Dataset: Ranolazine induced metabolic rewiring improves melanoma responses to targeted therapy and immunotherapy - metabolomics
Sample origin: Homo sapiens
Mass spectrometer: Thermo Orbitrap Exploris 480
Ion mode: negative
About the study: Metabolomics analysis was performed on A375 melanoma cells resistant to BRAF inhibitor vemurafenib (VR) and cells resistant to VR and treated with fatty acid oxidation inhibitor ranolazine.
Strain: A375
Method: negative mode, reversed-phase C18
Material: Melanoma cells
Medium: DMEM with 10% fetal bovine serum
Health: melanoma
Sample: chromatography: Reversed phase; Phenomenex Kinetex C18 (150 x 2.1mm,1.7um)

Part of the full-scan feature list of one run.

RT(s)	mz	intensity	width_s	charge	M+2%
184	686.391	2.4e5	4	1	-
184	890.575	2.4e5	6	1	-
184	741.331	1.8e5	4	-	-
184	98.731	1.2e5	6	-	-
184	670.405	1.1e5	4	-	-
184	662.373	1.1e5	4	-	-
184	357.280	1.0e5	2	-	-
184	142.020	7.9e4	11	-	-
184	688.581	5.9e4	6	-	-
184	563.248	5.5e4	2	-	-
184	372.294	5.5e4	6	-	-
184	659.372	5.3e5	4	-	-
184	155.002	3.1e5	14	-	-
184	377.299	1.7e5	6	-	-
184	443.211	1.2e5	1	-	-
184	243.160	7.2e4	4	-	-
184	201.113	5.5e4	2	-	-
184	681.480	5.5e4	8	-	-
184	367.270	8.4e4	11	-	-
184	538.387	5.8e4	5	-	-
184	491.359	1.0e5	2	-	-
184	327.180	7.0e4	3	-	-
185	599.526	4.1e5	2	1	-
185	429.213	4.1e5	2	1	-
185	467.314	1.1e5	2	-	-
185	369.259	6.6e4	15	-	-
185	420.153	5.5e4	5	-	-
185	242.176	1.3e5	3	-	-
185	879.636	1.5e5	3	1	-
185	614.562	5.8e4	6	-	-
185	417.340	6.6e5	6	1	-
185	533.455	5.4e5	2	1	-
185	161.914	3.8e5	11	-	-
185	323.221	3.8e5	2	1	-
185	537.384	3.7e5	23	-	-
185	65.059	3.6e5	3	-	-
185	495.318	2.6e5	3	1	-
185	132.900	2.5e5	4	-	-
185	561.438	2.3e5	3	1	-
185	291.210	2.1e5	2	-	-
185	277.051	2.0e5	17	-	-
185	137.892	2.0e5	1	-	-
185	340.211	1.8e5	4	-	-
185	355.158	1.7e5	1	-	-
185	876.569	1.6e5	6	1	-
185	182.989	1.2e5	1	-	-
185	65.057	8.7e4	3	-	-
185	898.816	8.6e4	2	-	-
185	790.595	8.6e4	2	-	-
185	133.992	8.5e4	9	-	-
185	131.990	7.8e4	5	-	-
185	293.207	7.2e4	2	-	-
185	395.293	7.0e4	9	-	-
185	200.986	7.0e4	11	-	-
185	100.004	6.5e4	8	-	-
185	302.073	6.2e4	9	-	-
185	259.013	6.1e4	6	-	-
185	229.072	5.8e4	4	-	-
185	68.171	5.7e4	3	-	-
185	179.056	5.6e4	10	-	-
185	130.957	5.2e4	10	-	-
186	729.626	6.4e5	3	1	20
186	301.239	6.2e5	2	1	-
186	275.054	5.9e5	17	-	-
186	135.895	4.8e5	10	-	-
186	313.192	3.5e5	3	1	36
186	392.284	1.4e5	9	-	-
186	468.282	1.2e5	10	-	-
186	65.170	1.1e5	2	-	-
186	807.602	8.8e4	2	1	-
186	897.813	7.9e4	2	-	-
186	80.917	7.5e4	5	-	-
186	160.937	7.1e4	21	-	-
186	276.054	6.9e4	10	-	-
186	512.290	6.8e4	6	-	-
186	185.082	5.7e4	4	-	-
186	229.067	5.7e4	6	-	-
186	663.505	5.5e4	3	-	-
186	315.254	5.3e4	2	-	-
186	789.592	9.4e4	3	-	-
186	78.919	8.1e4	2	-	-
186	317.251	7.2e4	3	-	-
186	395.151	6.8e4	3	-	-
186	125.900	6.7e4	4	-	-
186	157.123	2.2e5	11	-	-
188	486.274	5.5e4	7	-	-
188	611.526	1.3e5	2	1	-
188	559.471	7.3e4	2	-	-
188	349.236	6.5e4	2	-	-
188	98.025	5.7e4	23	-	-
188	221.121	3.8e5	22	-	-
188	377.237	3.1e5	2	1	-
188	363.252	2.6e5	2	-	-
188	389.326	1.7e5	5	-	-
188	317.225	1.1e5	2	-	-
188	339.207	9.1e4	2	-	-
188	443.356	7.2e4	2	-	-
188	342.178	7.1e4	5	-	-
188	538.377	7.1e4	3	-	-
188	537.489	6.4e4	2	-	-
188	901.581	5.9e4	6	1	-
188	67.950	5.7e4	2	-	-
188	327.254	5.7e4	2	-	-
188	125.900	5.4e4	6	-	-
189	614.358	3.6e5	17	1	-
189	639.557	2.8e5	5	1	-
189	704.569	2.2e5	16	-	-
189	343.171	2.0e5	12	-	-
189	572.482	1.7e5	5	1	-
189	106.041	1.7e5	2	-	-
189	755.641	1.5e5	2	1	-
189	485.271	1.4e5	16	-	-
189	134.897	8.1e4	5	-	-
189	215.051	7.7e4	2	-	-
189	521.334	7.2e4	2	-	-
189	596.526	7.2e4	4	-	-
189	137.941	7.2e4	2	-	-
189	175.080	5.9e4	20	-	-
189	838.559	5.6e4	7	-	-
189	871.570	5.9e4	6	-	-
189	273.134	5.2e4	10	-	-
190	362.283	7.1e4	2	-	-
190	599.501	5.3e4	5	-	-
190	421.148	1.0e5	10	-	-
191	393.295	1.4e5	9	-	-
191	201.957	6.6e4	6	-	-
191	207.106	5.3e4	5	-	-
191	106.041	6.1e5	1	-	-
191	201.906	5.3e4	13	-	-
191	136.892	6.3e5	1	-	-
191	417.307	1.2e5	2	-	-
191	680.549	1.1e5	6	-	-
191	393.261	1.1e5	3	-	-
191	823.645	9.8e4	11	-	-
191	848.666	7.1e4	5	-	-
191	104.331	6.6e4	2	-	-
191	174.887	6.0e4	10	-	-
191	536.406	5.4e4	2	-	-
191	277.184	5.3e4	6	-	-
192	119.947	1.5e5	11	-	-
192	615.548	1.4e5	2	-	-
192	393.264	9.1e4	2	-	-
192	574.478	6.1e4	4	-	-
192	273.098	6.1e4	6	-	-
192	539.326	6.0e4	2	-	-
192	222.125	5.6e4	4	-	-
192	98.320	5.4e4	3	-	-
192	307.264	9.6e4	2	-	-
192	118.970	7.6e4	10	-	-
192	126.965	7.4e4	12	-	-
192	103.040	5.7e4	10	-	-
192	157.052	7.1e5	1	-	-
192	159.067	4.6e5	1	-	-
192	66.010	3.3e5	2	-	-
192	173.083	1.4e5	2	-	-
192	143.036	1.4e5	2	-	-
192	119.036	1.3e5	1	-	-
192	255.230	1.2e5	2	-	-
192	169.052	1.1e5	1	-	-
192	185.083	1.0e5	1	-	-
192	84.009	1.0e5	3	-	-
192	99.020	8.5e4	4	-	-
192	276.058	7.0e4	3	-	-
193	677.550	6.6e5	18	-	-
193	429.213	4.6e5	1	1	-
193	365.219	4.4e5	10	-	-
193	305.197	3.6e5	10	-	-
193	775.550	3.3e5	4	1	-
193	875.566	3.0e5	7	-	-
193	679.546	2.5e5	8	-	-
193	653.459	2.5e5	7	-	-
193	821.647	2.0e5	7	1	-
193	569.329	2.0e5	11	-	-
193	417.205	1.6e5	2	-	-
193	535.414	1.5e5	1	-	-
193	705.571	1.3e5	2	-	-
193	680.478	1.0e5	1	-	-
193	217.854	8.4e4	2	-	-
193	441.250	8.0e4	2	-	-
193	97.328	6.1e4	2	-	-
193	389.331	5.4e4	6	-	-
193	597.350	5.4e4	9	-	-
193	446.170	8.9e4	6	-	-
194	94.925	6.6e4	5	-	-
194	341.174	4.6e5	14	-	-
194	536.406	5.6e4	4	-	-
194	146.966	9.1e4	14	-	-
194	125.900	6.3e4	4	-	-
195	155.002	3.5e5	10	-	-
195	116.972	2.4e5	11	-	-
195	118.927	6.4e5	19	-	-
195	366.222	7.4e4	8	-	-
195	97.328	5.7e4	1	-	-
195	269.249	7.6e5	2	1	-
195	419.151	2.2e5	15	-	-
195	116.926	1.3e5	6	-	-
195	599.544	1.1e5	2	-	-
195	293.179	1.0e5	6	-	-
195	240.077	6.5e4	3	-	-
195	309.174	5.6e4	3	-	-
